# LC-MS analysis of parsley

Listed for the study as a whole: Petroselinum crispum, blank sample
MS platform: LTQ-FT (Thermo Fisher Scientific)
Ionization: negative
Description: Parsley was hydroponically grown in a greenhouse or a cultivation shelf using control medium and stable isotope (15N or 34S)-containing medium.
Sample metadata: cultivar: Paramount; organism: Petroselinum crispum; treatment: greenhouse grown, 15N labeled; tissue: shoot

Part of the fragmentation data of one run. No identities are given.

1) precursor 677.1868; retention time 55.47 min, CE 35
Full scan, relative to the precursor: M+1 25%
strong (>30%): 327.123
medium (5-30%): 633.185 367.178 645.113 513.190 501.379 265.157 601.309 659.345
weak (<5%): 239.151 309.036 211.124

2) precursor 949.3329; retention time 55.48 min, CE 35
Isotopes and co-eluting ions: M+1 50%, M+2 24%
strong (>30%): 905.151 931.518
medium (5-30%): 743.229 815.340 903.978 399.331 593.309 870.979 853.595 769.633 563.221 843.618 519.449 647.924

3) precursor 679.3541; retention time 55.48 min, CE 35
strong (>30%): 635.164 503.306 661.299
medium (5-30%): 647.297 617.383 603.341
weak (<5%): 660.614 329.262 619.215 327.137 629.205

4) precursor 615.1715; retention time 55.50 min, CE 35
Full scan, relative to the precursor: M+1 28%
strong (>30%): 427.307 469.128 471.190 509.267
medium (5-30%): 425.156 571.252 307.260 513.064
weak (<5%): 451.201 349.155 553.256

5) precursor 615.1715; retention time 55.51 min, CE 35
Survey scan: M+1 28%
strong (>30%): 428.197 470.193 427.331 472.120 510.333
medium (5-30%): 469.171 426.247 572.223 425.201 471.293 513.977 554.023 307.092 308.131

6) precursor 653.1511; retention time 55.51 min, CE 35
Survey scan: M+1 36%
strong (>30%): 323.186 315.146 329.114
medium (5-30%): 477.123 300.109 314.169 507.338 509.053 609.212
weak (<5%): 270.983 491.166 299.114 635.285

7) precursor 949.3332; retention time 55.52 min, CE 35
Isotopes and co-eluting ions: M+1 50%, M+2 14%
strong (>30%): 905.321
medium (5-30%): 679.229 815.100 743.170 823.006 931.283 605.120 888.956 707.178 699.204 665.426 907.292 861.682 617.405

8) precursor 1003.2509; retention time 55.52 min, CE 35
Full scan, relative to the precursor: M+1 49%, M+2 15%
strong (>30%): 960.271 988.684 828.293
medium (5-30%): 943.915 768.317 871.971 693.407 959.288 902.281 961.579 887.553 851.423 985.197 606.273

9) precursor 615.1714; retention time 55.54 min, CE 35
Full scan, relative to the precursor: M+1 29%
strong (>30%): 428.263 470.201 469.324 472.172 427.351 510.254
medium (5-30%): 426.145 572.077 425.152 471.167 307.095 308.253 514.148 350.181

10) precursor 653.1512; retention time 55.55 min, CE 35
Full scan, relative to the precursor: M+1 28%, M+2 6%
strong (>30%): 323.174 315.108 329.176
medium (5-30%): 477.126 300.032 509.027 314.031 491.177
weak (<5%): 609.299 299.121 507.372 608.426 271.181

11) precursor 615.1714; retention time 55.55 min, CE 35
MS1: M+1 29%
strong (>30%): 471.221 473.213 429.247 428.207 515.192
medium (5-30%): 427.183 470.210 511.206 555.233 469.487 472.408 573.239 327.127 599.247

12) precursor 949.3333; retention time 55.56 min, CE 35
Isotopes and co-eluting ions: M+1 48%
strong (>30%): 906.298 816.208 815.188 744.245
medium (5-30%): 824.037 864.529 932.387 788.493 514.878 393.407 725.209 588.257 618.490 275.074

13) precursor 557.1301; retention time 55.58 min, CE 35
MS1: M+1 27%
strong (>30%): 513.077
medium (5-30%): 471.136
weak (<5%): 349.245

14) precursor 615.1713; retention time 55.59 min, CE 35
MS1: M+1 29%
strong (>30%): 471.182 473.147 429.205 427.149 428.257 470.387 511.252
medium (5-30%): 515.193 555.169 469.199 573.319 426.264 327.280 572.636

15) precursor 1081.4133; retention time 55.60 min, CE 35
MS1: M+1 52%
strong (>30%): 1037.374 905.440
medium (5-30%): 545.429 836.434 533.353 1021.676 904.567 595.158 1063.146 588.589 995.003 929.344 563.342 886.274

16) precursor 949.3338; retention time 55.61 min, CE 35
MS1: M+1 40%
strong (>30%): 906.214 744.177 679.863
medium (5-30%): 816.260 525.564 815.260 401.351 788.674 824.220 293.119 415.144 931.550
weak (<5%): 615.470 616.394

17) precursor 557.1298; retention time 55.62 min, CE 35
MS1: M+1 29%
strong (>30%): 513.096
medium (5-30%): 471.134
weak (<5%): 349.197

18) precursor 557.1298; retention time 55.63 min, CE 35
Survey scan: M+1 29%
strong (>30%): 514.119 513.112
medium (5-30%): 457.381 455.365 469.334 495.496 456.739
weak (<5%): 403.141 535.550 350.132 470.456 449.440 163.097 437.315

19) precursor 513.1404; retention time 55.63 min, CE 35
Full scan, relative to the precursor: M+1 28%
strong (>30%): 349.111 163.090 469.147
weak (<5%): 187.048 325.162

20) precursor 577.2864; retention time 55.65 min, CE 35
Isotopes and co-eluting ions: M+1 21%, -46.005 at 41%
strong (>30%): 531.354
medium (5-30%): 559.160 415.417 547.406 517.266 283.238 433.291 417.100 559.890 277.226 533.296 455.348 491.866 496.155

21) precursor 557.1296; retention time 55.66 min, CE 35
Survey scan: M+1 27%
strong (>30%): 514.091 513.160
medium (5-30%): 457.136 425.247 471.189 472.226 439.514 493.461 163.909
weak (<5%): 522.293 469.383 349.228 515.167 424.352

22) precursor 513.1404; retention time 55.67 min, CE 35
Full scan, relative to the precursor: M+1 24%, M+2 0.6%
strong (>30%): 349.129 469.249 163.087
weak (<5%): 325.212

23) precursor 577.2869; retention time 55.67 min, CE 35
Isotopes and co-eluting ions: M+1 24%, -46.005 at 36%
strong (>30%): 531.379 535.289 559.266 415.261 373.396 554.675 283.054
medium (5-30%): 443.334 277.273 549.227 417.387 426.480 517.377 469.341

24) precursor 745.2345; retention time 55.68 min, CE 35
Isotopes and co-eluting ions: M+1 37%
strong (>30%): 545.158 269.063
medium (5-30%): 563.261 475.214

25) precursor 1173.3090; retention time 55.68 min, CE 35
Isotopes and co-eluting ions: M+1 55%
strong (>30%): 1155.209 1113.309
medium (5-30%): 1011.233 575.406 889.011 1129.288 771.719

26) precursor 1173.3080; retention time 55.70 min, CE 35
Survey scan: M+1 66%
strong (>30%): 898.099 1011.301
medium (5-30%): 575.429 785.229 400.259

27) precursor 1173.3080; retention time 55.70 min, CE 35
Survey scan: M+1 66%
strong (>30%): 1011.143 608.094 866.421 1141.375 1112.591 616.009 628.296 613.221
medium (5-30%): 1041.630 745.597 1012.319 979.458 1129.822 1103.345

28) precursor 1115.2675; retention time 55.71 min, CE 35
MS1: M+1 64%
strong (>30%): 1097.594 1067.423 939.159
medium (5-30%): 928.416 721.292 1027.890 429.488

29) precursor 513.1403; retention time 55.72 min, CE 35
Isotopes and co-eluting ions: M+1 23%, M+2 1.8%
strong (>30%): 349.103 163.023 350.154 470.200 469.131
medium (5-30%): 164.063 325.141
weak (<5%): 187.073

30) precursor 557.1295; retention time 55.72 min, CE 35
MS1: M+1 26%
strong (>30%): 515.038
medium (5-30%): 513.033
weak (<5%): 472.971

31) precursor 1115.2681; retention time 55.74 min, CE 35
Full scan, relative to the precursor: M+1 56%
strong (>30%): 1079.112 815.486 1071.518

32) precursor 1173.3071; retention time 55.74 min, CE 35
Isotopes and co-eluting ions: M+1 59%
strong (>30%): 1087.861 1043.989 997.888 1114.354 880.247 997.249
medium (5-30%): 1000.394 1142.443 1011.926 1085.818 1021.861 846.381 791.116 908.093

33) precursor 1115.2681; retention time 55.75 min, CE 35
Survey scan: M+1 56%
strong (>30%): 1072.162 1028.060 513.857 672.387 804.481 857.318 971.356 990.240
medium (5-30%): 842.537 907.787 1025.066 459.028 1067.454 420.143

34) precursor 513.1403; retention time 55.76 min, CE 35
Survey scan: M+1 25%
strong (>30%): 349.166 162.991 350.188 470.169 469.143 164.118
medium (5-30%): 325.229
weak (<5%): 326.230

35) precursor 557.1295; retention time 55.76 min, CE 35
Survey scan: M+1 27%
strong (>30%): 515.088
weak (<5%): 513.146 473.232

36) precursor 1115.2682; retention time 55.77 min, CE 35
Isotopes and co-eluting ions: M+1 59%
strong (>30%): 1098.336 986.963 556.910 418.877 558.128 759.089 1029.948
medium (5-30%): 1012.687 1072.651 1028.200 846.390 388.863 392.715 399.338

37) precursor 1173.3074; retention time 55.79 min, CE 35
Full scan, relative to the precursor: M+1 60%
strong (>30%): 1157.728 1045.236 1139.367 1079.677 962.606 1088.958 701.155 1015.277 563.502
medium (5-30%): 530.943

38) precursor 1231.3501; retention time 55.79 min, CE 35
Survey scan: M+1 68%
strong (>30%): 1187.227 1151.834 1145.032 920.019 1087.396 1212.056 612.969 1213.452 1143.141
medium (5-30%): 1192.219 523.500

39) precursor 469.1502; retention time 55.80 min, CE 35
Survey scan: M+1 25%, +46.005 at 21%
strong (>30%): 349.189 145.045 163.009
medium (5-30%): 187.062 409.138
weak (<5%): 325.140

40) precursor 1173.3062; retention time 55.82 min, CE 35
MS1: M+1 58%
strong (>30%): 1045.537 1131.266 1115.464 1068.763 1157.604
medium (5-30%): 737.275 1085.404 1139.460 743.320

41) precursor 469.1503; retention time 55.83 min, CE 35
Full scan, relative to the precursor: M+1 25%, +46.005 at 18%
strong (>30%): 349.211 145.046 163.053
medium (5-30%): 187.012 409.167
weak (<5%): 427.232

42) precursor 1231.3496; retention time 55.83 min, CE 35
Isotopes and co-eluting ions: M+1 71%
strong (>30%): 1187.081 1213.163 1212.060
medium (5-30%): 1063.126 1101.088 1087.401

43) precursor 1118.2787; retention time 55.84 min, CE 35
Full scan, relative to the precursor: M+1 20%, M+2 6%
strong (>30%): 677.697 600.236 807.449 955.745 581.358 1058.713 733.504 967.383 1041.156 941.488
medium (5-30%): 448.437 1073.657

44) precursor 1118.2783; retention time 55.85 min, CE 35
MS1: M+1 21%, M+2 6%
strong (>30%): 1032.099 690.190 760.961 563.419 371.271 1100.580 506.099
medium (5-30%): 560.291 1023.524 1085.349 841.440 996.653

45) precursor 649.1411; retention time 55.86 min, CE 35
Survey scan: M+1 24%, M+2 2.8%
strong (>30%): 517.038 541.359 607.010 501.232 605.270 572.246 417.470 550.962 616.135 487.155 458.453 240.846 355.219 432.974

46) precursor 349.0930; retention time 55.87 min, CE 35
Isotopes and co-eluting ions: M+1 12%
strong (>30%): 144.971 162.959
medium (5-30%): 118.928 116.986 187.101
weak (<5%): 307.186 121.030 185.034 289.166 331.228

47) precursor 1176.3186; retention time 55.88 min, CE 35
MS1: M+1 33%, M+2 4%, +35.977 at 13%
strong (>30%): 1131.372 1158.433 1080.941 967.123 899.069
medium (5-30%): 900.457

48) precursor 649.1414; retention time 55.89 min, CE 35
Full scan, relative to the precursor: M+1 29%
strong (>30%): 587.698 604.701 547.231 617.547 590.633 454.404 631.181 589.370 541.034 329.261 500.922
medium (5-30%): 533.218 586.568 361.167

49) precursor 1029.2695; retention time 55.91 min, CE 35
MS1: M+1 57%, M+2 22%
strong (>30%): 985.163
medium (5-30%): 1011.370 967.651 589.490
weak (<5%): 981.480 919.573 820.987

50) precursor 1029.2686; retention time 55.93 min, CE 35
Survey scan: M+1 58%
strong (>30%): 985.191
medium (5-30%): 679.164 779.137 1010.968
weak (<5%): 999.834 808.380

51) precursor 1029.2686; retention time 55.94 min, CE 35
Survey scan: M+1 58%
strong (>30%): 986.133
medium (5-30%): 854.452
weak (<5%): 1012.358 868.301 1006.356 998.286 457.100

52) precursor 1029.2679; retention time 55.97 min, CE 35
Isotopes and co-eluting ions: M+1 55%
strong (>30%): 986.100
weak (<5%): 932.528 600.319

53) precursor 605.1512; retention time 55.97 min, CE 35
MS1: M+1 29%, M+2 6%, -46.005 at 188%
strong (>30%): 269.062 563.260 473.250
medium (5-30%): 545.276
weak (<5%): 443.213 311.135

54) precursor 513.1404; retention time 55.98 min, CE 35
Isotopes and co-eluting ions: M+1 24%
strong (>30%): 351.144 369.117
medium (5-30%): 471.168 350.263 163.010 349.186 327.199 164.009 187.105 470.364 309.227 165.053

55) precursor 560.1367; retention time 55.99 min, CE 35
strong (>30%): 516.065
weak (<5%): 474.282

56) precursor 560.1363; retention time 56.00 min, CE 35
strong (>30%): 516.245
medium (5-30%): 515.404 514.318

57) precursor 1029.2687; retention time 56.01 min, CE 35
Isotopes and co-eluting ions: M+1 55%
strong (>30%): 987.240
medium (5-30%): 1012.049 971.481 1013.056 945.680 393.103 928.200 605.366 367.156
weak (<5%): 944.864 929.433 514.483 855.591 761.500

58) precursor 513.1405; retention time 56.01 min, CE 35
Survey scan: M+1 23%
strong (>30%): 351.143 369.142 350.144 163.036
medium (5-30%): 470.147 349.182 471.242 163.987 327.221 187.118 165.079
weak (<5%): 309.172 326.321

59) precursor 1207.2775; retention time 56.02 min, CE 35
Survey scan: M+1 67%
strong (>30%): 597.154 1187.534 864.069 605.436 1118.693 1120.897 682.173 1129.136 1003.383 1076.820 1119.355 783.447 983.517

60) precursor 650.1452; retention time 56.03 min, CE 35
strong (>30%): 606.231 563.879 633.606 274.091 632.459 631.564 316.066 641.342 345.167
medium (5-30%): 589.517 620.581 488.322 588.455 605.357

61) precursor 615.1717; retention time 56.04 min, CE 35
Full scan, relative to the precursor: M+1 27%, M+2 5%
strong (>30%): 427.312 469.182 471.169 509.308
medium (5-30%): 425.087 571.200 307.251 349.208 513.070 451.209
weak (<5%): 553.170

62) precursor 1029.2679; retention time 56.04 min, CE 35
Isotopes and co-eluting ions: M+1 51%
strong (>30%): 987.132
medium (5-30%): 1011.685 942.576
weak (<5%): 983.408 971.201 855.448 969.604 469.335

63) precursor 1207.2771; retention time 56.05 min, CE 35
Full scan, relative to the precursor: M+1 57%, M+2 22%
strong (>30%): 883.091 997.322 759.376 1187.730
medium (5-30%): 1080.250

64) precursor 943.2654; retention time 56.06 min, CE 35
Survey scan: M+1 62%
strong (>30%): 925.465 899.171 779.164
medium (5-30%): 272.937 427.402 881.406 763.243 743.095 573.129 827.588 325.295 883.410 913.336 447.190

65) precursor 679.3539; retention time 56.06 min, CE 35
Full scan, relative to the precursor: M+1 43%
strong (>30%): 503.393 635.158
medium (5-30%): 661.325 647.349 617.301
weak (<5%): 603.273

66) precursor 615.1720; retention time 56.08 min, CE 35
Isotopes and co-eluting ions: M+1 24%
strong (>30%): 427.179 469.270 471.157
medium (5-30%): 509.275 425.263 571.152 307.114 513.102 451.145 349.210 553.088

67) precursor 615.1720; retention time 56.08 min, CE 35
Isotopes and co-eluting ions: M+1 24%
strong (>30%): 428.186 470.240 472.183 510.231 469.219 427.260
medium (5-30%): 426.140 572.232 471.293 425.130 307.045 308.223 514.158 554.102

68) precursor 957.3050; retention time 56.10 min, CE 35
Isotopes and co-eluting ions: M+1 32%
strong (>30%): 545.125 459.064 714.826 699.171 869.653 396.910 751.286
medium (5-30%): 608.156 729.367 563.396 837.650

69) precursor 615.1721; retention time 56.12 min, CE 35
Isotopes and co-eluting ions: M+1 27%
strong (>30%): 428.191 470.151 472.217 427.225 510.306
medium (5-30%): 469.170 572.095 471.198 426.127 307.075 425.067 308.264 554.123 509.328

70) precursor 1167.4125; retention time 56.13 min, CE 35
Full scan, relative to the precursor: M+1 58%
strong (>30%): 1079.246 1023.185 1006.632
medium (5-30%): 1149.291 1121.275 563.224 983.038 1087.222 565.106 991.281 519.378 1119.484 906.091 1005.107

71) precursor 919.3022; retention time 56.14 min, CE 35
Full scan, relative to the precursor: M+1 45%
strong (>30%): 875.280 785.173 743.261 649.179 793.294
medium (5-30%): 401.229 835.207 757.184 375.348 699.320 851.307 715.137 563.204 901.365

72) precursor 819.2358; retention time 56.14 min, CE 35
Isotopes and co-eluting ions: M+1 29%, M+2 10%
strong (>30%): 775.206 801.200
medium (5-30%): 545.250 563.190 787.379 643.198 789.223 564.923
weak (<5%): 477.067 677.401 465.031 642.385 641.280 447.288

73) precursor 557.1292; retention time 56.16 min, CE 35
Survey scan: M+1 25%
strong (>30%): 513.106
medium (5-30%): 471.102
weak (<5%): 349.237

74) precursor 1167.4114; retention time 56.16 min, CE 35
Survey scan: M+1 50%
strong (>30%): 1079.392
medium (5-30%): 1007.212 605.211 1123.278 1135.197 1149.173 673.083 995.928
weak (<5%): 753.108 955.294 971.545 1115.666 1121.642

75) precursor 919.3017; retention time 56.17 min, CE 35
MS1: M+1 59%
strong (>30%): 785.254 743.325 875.336 649.240
medium (5-30%): 793.256 835.299 699.129 375.330 401.191 757.280 725.400 889.309 577.132 615.240

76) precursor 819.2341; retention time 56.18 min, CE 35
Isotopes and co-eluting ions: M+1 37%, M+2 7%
strong (>30%): 775.209
medium (5-30%): 801.224 545.232 643.564 789.471 563.351
weak (<5%): 787.374 783.014 800.590 757.407 611.210

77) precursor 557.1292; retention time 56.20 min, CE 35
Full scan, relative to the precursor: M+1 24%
strong (>30%): 513.076
medium (5-30%): 349.269
weak (<5%): 471.184

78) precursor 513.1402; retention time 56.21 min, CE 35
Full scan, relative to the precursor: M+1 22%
strong (>30%): 349.209 469.207 163.022
medium (5-30%): 409.240
weak (<5%): 325.240

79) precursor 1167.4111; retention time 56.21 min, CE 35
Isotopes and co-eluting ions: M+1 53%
strong (>30%): 1080.287
medium (5-30%): 1123.872 1037.913

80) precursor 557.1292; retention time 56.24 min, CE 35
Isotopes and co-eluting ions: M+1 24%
strong (>30%): 513.093
medium (5-30%): 514.125
weak (<5%): 349.203 471.088

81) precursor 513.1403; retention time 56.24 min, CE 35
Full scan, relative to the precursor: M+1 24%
strong (>30%): 349.117 469.183 162.973
medium (5-30%): 409.140
weak (<5%): 325.071 187.093

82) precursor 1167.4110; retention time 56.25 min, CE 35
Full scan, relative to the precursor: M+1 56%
strong (>30%): 1080.203
medium (5-30%): 1124.083
weak (<5%): 1038.047

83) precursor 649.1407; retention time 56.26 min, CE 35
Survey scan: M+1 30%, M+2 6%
strong (>30%): 606.026
medium (5-30%): 621.096 513.564 632.282 622.280 283.212 244.977 514.220 321.197 619.062
weak (<5%): 628.054 592.331 588.131 488.439

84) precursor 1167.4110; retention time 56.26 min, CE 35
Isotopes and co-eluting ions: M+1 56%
strong (>30%): 1081.122
medium (5-30%): 606.066 1125.073 607.250 1058.643 1139.356 1062.810 991.344 895.507 997.052 1013.189 1025.286
weak (<5%): 337.163 655.228

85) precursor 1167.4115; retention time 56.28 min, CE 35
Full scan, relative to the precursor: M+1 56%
strong (>30%): 1081.434
medium (5-30%): 1083.206 1005.504 989.457 965.095 819.454 1125.719 996.988 1007.639
weak (<5%): 1151.201 1080.666 1125.114 1149.359 915.180

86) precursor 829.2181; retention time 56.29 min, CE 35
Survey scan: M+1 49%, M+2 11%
strong (>30%): 785.354 653.362
medium (5-30%): 652.322 784.711 707.023 605.247 811.093 587.648
weak (<5%): 806.891

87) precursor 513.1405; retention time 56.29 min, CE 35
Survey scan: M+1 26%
strong (>30%): 350.241 470.264 349.124 163.045 164.085
medium (5-30%): 409.982 469.236 482.268 492.381
weak (<5%): 475.707 291.064

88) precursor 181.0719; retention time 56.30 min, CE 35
strong (>30%): 163.019 101.038 118.940
medium (5-30%): 88.941 130.957 113.042 148.894 143.043 160.998 70.957
weak (<5%): 115.088 85.046

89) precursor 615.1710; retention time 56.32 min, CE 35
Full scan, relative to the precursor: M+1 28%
strong (>30%): 471.180 473.163 470.375 472.142 429.279
medium (5-30%): 427.180 515.321 555.203 511.283 469.211 453.242 428.196 573.340 514.659

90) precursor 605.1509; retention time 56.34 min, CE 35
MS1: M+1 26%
strong (>30%): 270.043 269.055 564.264 474.208 546.127
medium (5-30%): 473.331 563.163 444.139 545.321 312.187 587.230
weak (<5%): 310.976

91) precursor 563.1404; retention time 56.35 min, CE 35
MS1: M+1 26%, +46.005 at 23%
strong (>30%): 269.059
medium (5-30%): 431.121
weak (<5%): 443.172 413.168
